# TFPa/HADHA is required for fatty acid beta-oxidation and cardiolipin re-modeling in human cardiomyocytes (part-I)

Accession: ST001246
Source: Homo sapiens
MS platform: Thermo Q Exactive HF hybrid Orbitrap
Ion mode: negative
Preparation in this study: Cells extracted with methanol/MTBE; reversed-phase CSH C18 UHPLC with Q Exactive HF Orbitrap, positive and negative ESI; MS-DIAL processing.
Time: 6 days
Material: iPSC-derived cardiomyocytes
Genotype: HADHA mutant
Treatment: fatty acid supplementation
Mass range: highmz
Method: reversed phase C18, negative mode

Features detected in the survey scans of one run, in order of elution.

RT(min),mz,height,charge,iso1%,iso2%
9.74,1454.0123,3.7e4,1,76,-
9.74,1406.0139,2.4e4,1,83,39
9.78,1458.0455,5.3e4,1,91,42
9.78,1484.0595,2.0e4,1,85,-
9.78,1481.0340,2.0e4,-,-,-
9.78,1832.4317,1.5e4,-,-,-
9.79,1859.4519,2.4e4,-,-,-
9.80,1860.4519,1.7e4,1,79,-
9.80,1858.4522,2.3e4,-,-,-
9.81,1480.0282,2.2e4,-,-,-
9.81,1857.4527,1.7e4,-,-,-
10.05,1408.0284,1.7e4,-,-,-
10.06,1409.0318,1.5e4,1,49,-
10.69,1676.2245,2.7e4,1,63,-
10.70,1675.2213,2.4e4,-,-,-
10.73,1216.0519,7.1e4,1,90,48
10.93,1554.2261,1.9e4,1,111,-
11.08,1218.0672,4.1e4,1,94,48
11.42,1222.9136,8.0e4,-,-,-
11.42,1373.1410,2.7e4,-,-,-
11.42,1336.9998,2.1e4,-,-,-
11.43,1250.9390,2.0e4,-,-,-
11.44,1294.9522,2.2e4,1,102,-
11.44,1207.8911,2.1e4,-,-,-
11.44,1337.9987,2.1e4,1,70,-
11.44,1331.0937,1.6e4,-,-,-
11.44,1223.9161,7.4e4,1,66,32
11.44,1370.1372,6.0e4,1,114,-
11.44,1329.0928,4.4e4,-,-,-
11.44,1247.9333,4.0e4,1,107,79
11.45,1205.8892,3.1e4,-,-,-
11.45,1296.9555,1.7e4,1,48,-
11.89,1410.2447,1.7e4,1,101,-
11.89,1412.2606,2.4e4,1,76,39
11.91,1300.0047,1.8e4,1,87,66
11.97,1470.1813,4.7e4,1,130,65
11.97,1496.2038,3.4e4,1,105,66
11.97,1284.8900,2.4e4,-,-,-
11.97,1442.2751,1.7e4,-,-,-
11.97,1457.2906,3.1e4,1,59,-
11.97,1221.9827,1.8e4,-,-,-
11.98,1456.2871,2.3e4,-,-,-
11.98,1443.2780,1.6e4,-,-,-
11.98,1222.9830,1.5e4,-,-,-
12.00,1225.9182,7.5e4,-,-,-
12.00,1259.8936,3.2e4,-,-,-
12.00,1261.8922,2.3e4,1,56,-
12.00,1372.9464,2.0e4,-,-,-
12.03,1260.8915,3.2e4,-,-,-
12.03,1297.9535,3.0e4,-,-,-
12.03,1371.9477,1.8e4,-,-,-
12.04,1258.8917,3.1e4,-,-,-
12.04,1298.9948,2.8e4,1,83,-
12.04,1282.8772,3.9e4,-,-,-
12.04,1213.0661,3.0e4,1,64,40
12.04,1222.0895,2.8e4,1,92,48
12.04,1212.0632,2.4e4,-,-,-
12.05,1236.1053,6.6e4,1,93,44
12.05,1253.8989,3.8e4,-,-,-
12.05,1498.2178,1.9e4,1,103,62
12.05,1305.9120,1.6e4,-,-,-
12.06,1517.6463,2.2e4,-,-,-
12.09,1258.1284,4.6e4,1,102,51
12.11,1296.9553,9.6e4,1,48,-
12.11,1242.8709,4.8e4,-,-,-
12.11,1307.9006,2.9e4,-,-,-
12.11,1546.6805,2.6e4,-,-,-
12.11,1254.9020,2.5e4,-,-,-
12.11,1383.0016,2.2e4,-,-,-
12.11,1284.0801,2.2e4,-,-,-
12.11,1505.1575,2.1e4,-,-,-
12.11,1516.6426,2.1e4,-,-,-
12.11,1530.6578,2.1e4,-,-,-
12.11,1491.0681,1.6e4,-,-,-
12.11,1502.6269,1.6e4,1,134,-
12.11,1277.9225,1.6e4,-,-,-
12.12,1373.9517,1.9e4,-,-,-
12.12,1505.1916,1.5e4,-,-,-
12.13,1503.1407,2.2e4,-,-,-
12.14,1339.9986,5.1e4,1,46,-
12.14,1558.6894,4.4e4,1,129,-
12.14,1544.6743,4.2e4,-,-,-
12.14,1240.0403,3.6e4,-,-,-
12.14,1333.0945,3.4e4,-,-,-
12.14,1252.9048,3.0e4,-,-,-
12.14,1233.9841,3.0e4,-,-,-
12.14,1287.9123,2.8e4,1,57,36
12.14,1267.9249,2.1e4,-,-,-
12.14,1210.2461,2.0e4,-,-,-
12.14,1465.0471,2.0e4,-,-,-
12.14,1354.9926,1.7e4,1,100,91
12.14,1357.9631,1.6e4,1,94,-
12.14,1312.1043,1.6e4,-,-,-
12.14,1224.2609,1.6e4,1,92,-
12.14,1374.9724,1.5e4,-,-,-
12.14,1388.0473,8.3e4,-,-,-
12.14,1316.0143,7.8e4,-,-,-
12.14,1318.0137,5.7e4,-,-,-
12.14,1308.1553,5.2e4,1,64,-
12.14,1398.1667,5.0e4,-,-,-
12.14,1243.8683,4.6e4,-,-,-
12.14,1319.9728,3.6e4,-,-,-
12.14,1308.9004,3.2e4,-,-,-
12.14,1563.2035,3.1e4,-,-,-
12.14,1265.9199,3.1e4,-,-,-
12.14,1322.9710,2.8e4,-,-,-
12.14,1454.1464,2.8e4,-,-,-
12.14,1398.0336,2.6e4,-,-,-
12.14,1278.9233,2.4e4,-,-,-
12.14,1245.8665,2.1e4,1,44,-
12.14,1479.9909,2.0e4,-,-,-
12.14,1255.2748,2.0e4,-,-,-
12.14,1599.1629,1.9e4,-,-,-
12.14,1218.9677,1.8e4,-,-,-
12.14,1535.2972,1.7e4,-,-,-
12.14,1238.2732,1.6e4,1,75,55
12.14,1440.1232,1.5e4,-,-,-
12.15,1405.0786,9.8e4,-,-,-
12.15,1521.1720,9.7e4,-,-,-
12.15,1317.0150,8.2e4,-,-,-
12.15,1224.9349,5.4e4,-,-,-
12.15,1375.1470,5.2e4,-,-,-
12.15,1241.8686,4.9e4,-,-,-
12.15,1379.9989,4.4e4,-,-,-
12.15,1545.6774,4.3e4,-,-,-
12.15,1307.9670,4.2e4,1,107,74
12.15,1363.0202,3.8e4,-,-,-
12.15,1215.9656,3.8e4,-,-,-
12.15,1266.9227,3.2e4,-,-,-
12.15,1416.1476,3.2e4,-,-,-
12.15,1217.9682,3.0e4,-,-,-
12.15,1466.0578,3.0e4,1,80,-
12.15,1438.1216,2.7e4,-,-,-
12.15,1286.0830,2.4e4,-,-,-
12.15,1449.1236,2.4e4,-,-,-
12.15,1309.8990,2.2e4,-,-,-
12.15,1574.7099,2.0e4,-,-,-
12.15,1324.0414,2.0e4,1,85,56
12.15,1495.1303,1.9e4,1,108,-
12.15,1254.2745,1.9e4,-,-,-
12.15,1331.9407,1.8e4,-,-,-
12.15,1404.1384,1.8e4,-,-,-
12.15,1600.1708,1.6e4,-,-,-
12.16,1389.0491,8.9e4,-,-,-
12.16,1283.9014,6.1e4,1,111,-
12.16,1209.9104,4.3e4,1,59,-
12.16,1545.2471,4.2e4,-,-,-
12.16,1244.8688,3.4e4,-,-,-
12.16,1311.9373,3.3e4,1,75,-
12.16,1560.6957,3.0e4,1,47,-
12.16,1252.9682,2.8e4,-,-,-
12.16,1524.1839,2.5e4,-,-,-
12.16,1234.9870,2.5e4,-,-,-
12.16,1293.9413,2.3e4,-,-,-
12.16,1211.2469,2.2e4,-,-,-
12.16,1375.9767,2.1e4,1,95,-
12.16,1546.1970,2.0e4,1,138,-
12.16,1531.6611,2.0e4,1,68,-
12.16,1277.9947,2.0e4,-,-,-
12.16,1268.8874,2.0e4,1,115,89
12.16,1505.1948,1.9e4,-,-,-
12.16,1353.1281,1.7e4,-,-,-
12.16,1383.9978,1.6e4,-,-,-
12.16,1303.0594,2.9e4,-,-,-
12.17,1310.9228,3.0e4,-,-,-
12.18,1224.9521,5.9e4,-,-,-
12.18,1286.9146,5.5e4,-,-,-
12.18,1310.9465,2.9e4,-,-,-
12.18,1418.1488,2.6e4,-,-,-
12.18,1227.9459,2.4e4,-,-,-
12.18,1278.9937,2.1e4,-,-,-
12.18,1352.9942,1.9e4,-,-,-
12.18,1557.1300,1.8e4,-,-,-
12.18,1397.0307,1.8e4,-,-,-
12.18,1506.1739,1.8e4,-,-,-
12.18,1490.1914,1.6e4,-,-,-
12.18,1330.9352,1.6e4,-,-,-
12.18,1266.3015,1.6e4,-,-,-
12.18,1332.9368,1.6e4,-,-,-
12.18,1424.0281,1.5e4,-,-,-
12.19,1346.1728,1.7e4,1,122,-
12.20,1356.2008,2.8e4,1,87,-
12.20,1252.2895,2.5e4,1,92,-
12.20,1587.7234,6.8e4,-,-,-
12.20,1320.9738,4.6e4,-,-,-
12.20,1602.7421,4.3e4,-,-,-
12.20,1302.0586,3.9e4,-,-,-
12.20,1448.1207,2.3e4,-,-,-
12.20,1497.1525,2.1e4,1,80,-
12.20,1596.4751,2.1e4,-,-,-
12.20,1548.2274,1.9e4,-,-,-
12.20,1258.2393,1.7e4,-,-,-
12.20,1573.3197,1.6e4,-,-,-
12.20,1536.3003,1.6e4,-,-,-
12.20,1297.3197,1.6e4,-,-,-
12.20,1568.4470,1.5e4,1,137,-
12.22,1222.2772,4.8e4,-,-,-
12.22,1226.9483,4.3e4,-,-,-
12.22,1564.2036,2.8e4,-,-,-
12.22,1280.0002,2.5e4,-,-,-
